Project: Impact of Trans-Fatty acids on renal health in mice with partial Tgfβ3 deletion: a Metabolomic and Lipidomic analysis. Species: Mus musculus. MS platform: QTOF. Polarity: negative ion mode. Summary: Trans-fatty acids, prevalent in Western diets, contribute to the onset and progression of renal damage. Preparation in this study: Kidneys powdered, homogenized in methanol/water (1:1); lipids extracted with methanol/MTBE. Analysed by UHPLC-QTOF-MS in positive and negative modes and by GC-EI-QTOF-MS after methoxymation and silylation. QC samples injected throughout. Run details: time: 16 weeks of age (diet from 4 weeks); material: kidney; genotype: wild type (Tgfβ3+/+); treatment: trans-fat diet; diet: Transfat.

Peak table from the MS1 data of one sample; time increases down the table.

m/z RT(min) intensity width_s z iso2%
322.214 2.83 9.3e2 7 - -
460.283 2.84 1.1e3 16 - -
367.231 2.84 1.0e3 28 - -
447.275 2.86 9.9e2 11 - -
546.192 2.88 1.6e3 6 1 -
498.192 2.89 2.4e3 18 1 -
150.981 2.91 1.2e3 77 - -
391.224 2.91 1.1e3 12 - -
522.192 2.93 3.2e3 7 1 -
235.926 2.93 1.9e3 6 - -
528.309 2.93 1.4e3 9 - -
152.901 2.93 1.4e3 129 - -
423.273 2.93 9.9e2 10 - -
608.356 2.96 9.4e2 15 - -
281.249 2.98 2.2e3 16 1 -
256.934 2.98 1.3e3 31 - -
578.218 2.98 1.2e3 14 - -
546.282 2.99 1.5e3 14 1 -
616.361 3.01 1.1e3 8 - -
221.974 3.08 1.2e3 9 - -
248.964 3.09 9.6e2 52 - -
256.012 3.11 1.3e3 192 - -
271.228 3.13 1.7e3 21 - -
423.253 3.13 1.5e3 13 - -
119.010 3.13 1.1e3 9 - -
435.252 3.14 1.7e3 19 - -
331.028 3.14 1.5e3 246 - -
506.326 3.16 2.2e3 23 - -
568.354 3.16 1.1e3 21 - -
237.020 3.21 1.5e3 483 - -
365.237 3.21 1.3e3 7 - -
100.953 3.23 1.3e3 25 - -
221.969 3.23 1.1e3 28 - -
474.192 3.28 2.3e3 9 - -
432.279 3.31 2.4e3 14 1 -
417.240 3.36 9.9e2 22 - -
262.859 3.38 1.3e3 122 - -
711.417 3.38 1.3e3 18 - -
138.945 3.38 1.1e3 145 - -
297.244 3.49 1.1e3 30 - -
262.913 3.51 9.8e2 153 - -
236.950 3.53 1.2e3 128 - -
243.890 3.53 1.1e3 85 - -
258.916 3.53 9.4e2 70 - -
262.862 3.54 9.4e2 8 - -
198.966 3.58 2.3e3 449 - -
221.974 3.58 1.6e3 18 - -
511.304 3.59 1.1e3 10 - -
253.218 3.61 1.2e3 18 - -
415.192 3.61 9.5e2 26 - -
382.989 3.63 9.6e2 67 - -
248.964 3.66 1.1e3 88 - -
445.254 3.66 1.1e3 9 - -
490.179 3.68 2.7e3 9 1 38
471.255 3.68 2.7e3 8 1 -
480.151 3.68 9.5e2 7 - -
172.991 3.71 9.9e2 20 - -
202.929 3.71 9.7e2 85 - -
336.862 3.73 9.6e2 13 - -
235.925 3.76 2.0e3 32 - -
218.885 3.78 9.8e2 32 - -
244.972 3.81 2.1e3 370 - -
610.372 3.81 1.4e3 10 - -
164.929 3.81 1.4e3 66 - -
256.934 3.81 1.3e3 25 - -
625.231 3.81 1.1e3 12 - -
504.184 3.81 9.9e2 9 - -
548.297 3.83 2.5e3 10 1 -
473.163 3.83 1.0e3 11 - -
580.233 3.84 1.6e3 8 1 -
150.915 3.84 1.4e3 102 - -
330.980 3.84 9.7e2 8 - -
283.264 3.86 2.8e3 17 1 -
568.196 3.88 1.0e3 17 - -
449.164 3.89 3.0e3 8 1 -
439.208 3.89 2.5e3 8 - -
494.161 3.89 2.0e3 9 - -
465.208 3.89 1.6e3 8 - -
470.160 3.89 1.5e3 7 - -
456.182 3.89 1.3e3 9 1 -
413.213 3.89 1.3e3 9 - -
437.214 3.89 1.3e3 9 - -
439.135 3.89 1.1e3 7 - -
480.182 3.91 2.5e3 8 1 -
279.233 3.91 2.4e3 10 1 -
546.281 3.91 2.1e3 23 1 -
415.211 3.91 2.0e3 8 - -
441.209 3.91 1.6e3 9 - -
371.220 3.91 1.5e3 8 - -
466.166 3.91 9.5e2 7 - -
624.223 3.93 1.2e3 26 - -
425.164 3.94 1.8e3 9 - -
152.995 3.94 1.3e3 42 - -
552.367 3.96 2.0e3 23 1 -
623.218 3.99 1.5e3 23 - -
636.350 3.99 1.4e3 18 1 -
570.370 4.06 1.9e3 16 - -
180.914 4.06 1.2e3 15 - -
119.010 4.06 1.1e3 14 - -
100.953 4.11 1.2e3 7 - -
409.273 4.13 1.3e3 20 - -
255.943 4.19 1.1e3 89 - -
221.947 4.23 2.1e3 260 - -
477.067 4.23 1.5e3 219 1 -
355.987 4.24 2.0e3 484 - -
419.256 4.26 2.0e3 14 1 -
473.283 4.28 2.0e3 27 1 -
281.967 4.29 1.4e3 156 - -
210.950 4.33 3.0e3 483 - -
248.081 4.33 9.9e2 66 - -
226.966 4.33 9.9e2 40 - -
176.951 4.34 1.2e3 114 - -
578.085 4.36 1.1e3 424 - -
119.010 4.38 1.2e3 6 - -
389.213 4.39 2.2e3 12 1 -
446.162 4.41 3.0e3 11 1 -
255.233 4.41 2.9e3 15 1 -
594.217 4.41 2.4e3 10 1 -
651.104 4.41 1.9e3 322 - -
608.039 4.41 1.8e3 395 - -
385.192 4.41 1.5e3 11 - -
403.228 4.41 1.4e3 12 - -
225.003 4.41 1.4e3 49 - -
391.135 4.41 1.3e3 11 - -
463.232 4.41 1.3e3 11 - -
323.221 4.41 1.1e3 11 - -
481.206 4.41 1.0e3 9 - -
188.948 4.41 9.5e2 65 - -
365.210 4.43 1.2e3 10 - -
357.173 4.44 1.0e3 12 - -
418.164 4.44 9.5e2 10 - -
460.213 4.46 1.2e3 13 - -
96.939 4.46 9.7e2 53 - -
221.975 4.48 9.5e2 13 - -
235.926 4.51 1.9e3 23 - -
451.283 4.53 1.5e3 20 - -
176.950 4.56 1.0e3 10 - -
326.904 4.58 9.4e2 60 - -
158.943 4.63 1.0e3 9 - -
401.975 4.66 1.1e3 376 - -
330.977 4.66 1.1e3 158 - -
258.916 4.69 1.0e3 61 - -
285.928 4.69 1.0e3 111 - -
235.926 4.71 2.1e3 68 - -
502.224 4.71 2.0e3 9 1 -
129.881 4.74 1.9e3 254 - -
221.975 4.81 1.2e3 20 - -
255.944 4.84 9.6e2 41 - -
176.952 4.84 9.3e2 10 - -
207.976 4.89 1.1e3 24 - -
472.177 4.91 2.0e3 21 - -
620.233 4.91 1.3e3 9 - -
427.179 4.93 2.7e3 20 1 -
417.224 4.93 2.6e3 23 1 -
443.224 4.93 2.3e3 20 1 -
458.198 4.93 2.2e3 20 1 -
411.207 4.93 1.0e3 20 - -
415.228 4.94 1.5e3 21 - -
429.244 4.94 1.0e3 22 - -
429.191 4.98 1.3e3 12 - -
447.271 4.99 1.9e3 8 - -
570.211 4.99 1.7e3 10 1 -
625.105 4.99 1.1e3 243 - -
482.166 5.01 1.0e3 11 - -
433.967 5.03 1.3e3 445 - -
256.954 5.04 2.2e3 206 - -
152.903 5.04 1.1e3 6 - -
248.963 5.04 1.0e3 56 - -
349.237 5.06 1.2e3 18 - -
188.948 5.09 1.0e3 32 - -
262.912 5.14 9.8e2 19 - -
226.967 5.14 9.4e2 34 - -
164.930 5.18 1.4e3 38 - -
263.867 5.26 1.2e3 157 - -
503.067 5.29 2.3e3 482 - -
118.941 5.34 1.2e3 83 - -
242.977 5.38 9.5e2 140 - -
281.967 5.39 1.5e3 79 - -
152.900 5.39 1.3e3 95 - -
221.970 5.44 1.0e3 9 - -
330.976 5.46 9.4e2 8 - -
195.913 5.48 1.1e3 235 - -
149.908 5.49 2.1e3 532 - -
185.884 5.49 1.2e3 50 - -
349.127 5.49 9.5e2 399 - -
533.292 5.51 2.8e3 13 1 -
325.275 5.51 1.3e3 10 - -
145.897 5.51 1.0e3 108 - -
577.086 5.54 1.8e3 460 - -
243.889 5.54 1.1e3 43 - -
653.101 5.54 1.0e3 279 - -
221.975 5.54 9.7e2 8 - -
239.905 5.59 2.0e3 428 - -
164.931 5.59 1.2e3 7 - -
151.923 5.61 1.7e3 505 - -
239.018 5.61 1.0e3 389 - -
248.964 5.64 1.0e3 71 - -
217.861 5.66 2.7e3 711 - -
180.917 5.66 1.7e3 256 - -
182.955 5.68 1.1e3 311 - -
